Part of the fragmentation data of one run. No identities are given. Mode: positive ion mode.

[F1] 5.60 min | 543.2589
m/z | 201.0598 | 272.1342 | 273.1388
Int. | 234 | 1000 | 181

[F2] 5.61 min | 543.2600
m/z | 135.0466 | 201.0595 | 272.1336 | 273.1364 | 274.1388
Int. | 58 | 299 | 1000 | 181 | 41

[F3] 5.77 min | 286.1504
m/z | 135.0474 | 171.0499 | 183.1780 | 201.0591 | 240.2377 | 241.2403
Int. | 65 | 50 | 51 | 146 | 1000 | 151

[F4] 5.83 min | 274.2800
m/z | 88.0791 | 106.0884 | 115.0579 | 135.0474 | 136.0522 | 143.0516 | 171.0470 | 201.0586 | 230.2543 | 256.2695 | 274.2798
Int. | 67 | 84 | 75 | 1000 | 71 | 94 | 71 | 212 | 43 | 128 | 641

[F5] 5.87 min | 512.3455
m/z | 104.1100 | 184.0776 | 185.0815 | 494.3432 | 512.3452
Int. | 219 | 1000 | 62 | 80 | 381

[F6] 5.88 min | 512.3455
m/z | 104.1100 | 184.0773 | 185.0793 | 258.1166 | 494.3326 | 512.3448
Int. | 265 | 1000 | 47 | 48 | 48 | 214

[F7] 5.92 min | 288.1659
m/z | 135.0471 | 136.0510 | 138.0948 | 201.0582 | 288.1657
Int. | 1000 | 69 | 250 | 79 | 424

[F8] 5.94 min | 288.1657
m/z | 135.0472 | 136.0505 | 138.0945 | 288.1655
Int. | 1000 | 76 | 286 | 354

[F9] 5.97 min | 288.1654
m/z | 135.0470 | 136.0507 | 138.0945 | 288.1653
Int. | 1000 | 73 | 283 | 305

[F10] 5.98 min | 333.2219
m/z | 135.0471 | 136.0515 | 138.0954 | 288.1657 | 289.1692
Int. | 371 | 43 | 64 | 1000 | 182

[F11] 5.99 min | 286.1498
m/z | 115.0565 | 135.0475 | 138.0947 | 143.0524 | 151.1026 | 159.0485 | 171.0480 | 173.0636 | 201.0590 | 202.0626 | 286.1497
Int. | 141 | 523 | 67 | 198 | 46 | 49 | 188 | 89 | 1000 | 113 | 188

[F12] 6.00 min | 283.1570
m/z | 115.0571 | 135.0472 | 143.0526 | 151.1030 | 159.0477 | 171.0478 | 173.0632 | 201.0590 | 202.0622
Int. | 161 | 299 | 232 | 40 | 46 | 187 | 80 | 1000 | 51

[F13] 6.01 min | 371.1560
m/z | 135.0469 | 136.0500 | 146.0727 | 149.0651 | 151.0787 | 177.0941 | 303.1026 | 304.1162
Int. | 1000 | 69 | 47 | 41 | 129 | 158 | 56 | 42

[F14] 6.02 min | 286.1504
m/z | 115.0573 | 135.0473 | 143.0525 | 151.1028 | 159.0479 | 171.0483 | 173.0636 | 201.0594 | 202.0630 | 286.1500
Int. | 186 | 326 | 233 | 43 | 54 | 212 | 87 | 1000 | 110 | 157

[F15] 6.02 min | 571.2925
m/z | 201.0594 | 286.1502 | 287.1536
Int. | 201 | 1000 | 198

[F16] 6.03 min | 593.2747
m/z | 308.1327 | 309.1358 | 326.1435
Int. | 1000 | 200 | 131

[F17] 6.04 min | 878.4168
m/z | 308.1328 | 309.1360 | 326.1434
Int. | 1000 | 182 | 148

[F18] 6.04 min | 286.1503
m/z | 115.0571 | 135.0473 | 143.0525 | 151.1027 | 159.0480 | 171.0483 | 173.0638 | 201.0594 | 202.0629 | 286.1502
Int. | 203 | 333 | 254 | 46 | 57 | 219 | 92 | 1000 | 104 | 141

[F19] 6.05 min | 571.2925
m/z | 201.0594 | 286.1503 | 287.1538
Int. | 214 | 1000 | 196

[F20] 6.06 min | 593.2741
m/z | 308.1327 | 309.1357 | 326.1431
Int. | 1000 | 202 | 105

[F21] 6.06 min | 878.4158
m/z | 308.1327 | 309.1362 | 326.1436
Int. | 1000 | 186 | 110

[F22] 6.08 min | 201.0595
m/z | 115.0574 | 143.0530 | 171.0474 | 201.0609
Int. | 1000 | 231 | 93 | 189

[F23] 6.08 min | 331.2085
m/z | 135.0471 | 143.0532 | 171.0484 | 173.0630 | 201.0592 | 202.0628 | 286.1499 | 287.1539
Int. | 181 | 68 | 67 | 61 | 1000 | 133 | 691 | 92

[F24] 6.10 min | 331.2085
m/z | 115.0575 | 135.0477 | 143.0527 | 171.0476 | 173.0643 | 201.0594 | 202.0642 | 286.1500 | 287.1512
Int. | 55 | 219 | 104 | 104 | 60 | 1000 | 126 | 695 | 90

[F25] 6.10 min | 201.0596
m/z | 115.0572 | 116.0599 | 143.0529 | 155.0632 | 171.0477 | 201.0592
Int. | 1000 | 70 | 305 | 45 | 148 | 248

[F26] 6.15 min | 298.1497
m/z | 98.0607 | 103.0570 | 131.0530 | 132.0556 | 141.0725 | 142.0759 | 169.0686 | 170.0733 | 185.0629 | 197.0637 | 199.0794 | 227.0754 | 228.0791
Int. | 88 | 79 | 176 | 52 | 805 | 84 | 1000 | 135 | 43 | 229 | 206 | 297 | 42

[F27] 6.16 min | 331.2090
m/z | 105.0344 | 112.0787 | 115.0558 | 135.0471 | 143.0525 | 149.0609 | 150.0943 | 159.0500 | 171.0447 | 173.0621 | 201.0587 | 202.0615 | 203.0622 | 286.1504 | 287.1539
Int. | 53 | 83 | 69 | 314 | 94 | 99 | 54 | 41 | 76 | 63 | 1000 | 192 | 44 | 722 | 152

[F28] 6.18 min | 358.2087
m/z | 86.0988 | 112.0798 | 135.0476 | 145.0316 | 154.1283 | 159.0471 | 168.1435 | 169.1074 | 170.1068 | 173.0637 | 175.0434 | 179.0896 | 182.1587 | 183.1604 | 185.0641 | 197.1019 | 210.1527 | 211.0805 | 211.1544 | 227.1112 | 228.1146 | 243.1027
Int. | 213 | 140 | 255 | 74 | 55 | 116 | 109 | 98 | 47 | 43 | 200 | 44 | 815 | 98 | 133 | 118 | 1000 | 51 | 75 | 330 | 74 | 67

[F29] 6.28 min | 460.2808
m/z | 107.0894 | 119.0883 | 120.0914 | 129.0586 | 135.0836 | 136.0833 | 147.0703 | 281.1438 | 415.2211
Int. | 127 | 1000 | 98 | 70 | 756 | 79 | 75 | 78 | 60

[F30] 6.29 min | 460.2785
m/z | 107.0880 | 119.0881 | 120.0910 | 129.0587 | 135.0836 | 136.0880 | 147.0678 | 281.1439 | 415.2212
Int. | 112 | 1000 | 79 | 65 | 593 | 67 | 46 | 52 | 51

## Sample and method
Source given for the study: food metagenome
Mass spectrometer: maXis
Preparation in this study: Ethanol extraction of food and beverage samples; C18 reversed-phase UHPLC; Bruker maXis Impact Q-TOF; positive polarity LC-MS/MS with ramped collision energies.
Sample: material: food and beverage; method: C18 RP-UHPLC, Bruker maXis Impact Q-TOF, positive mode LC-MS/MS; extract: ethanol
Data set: Global Foodomics dataset 3500
Tags: food
MassIVE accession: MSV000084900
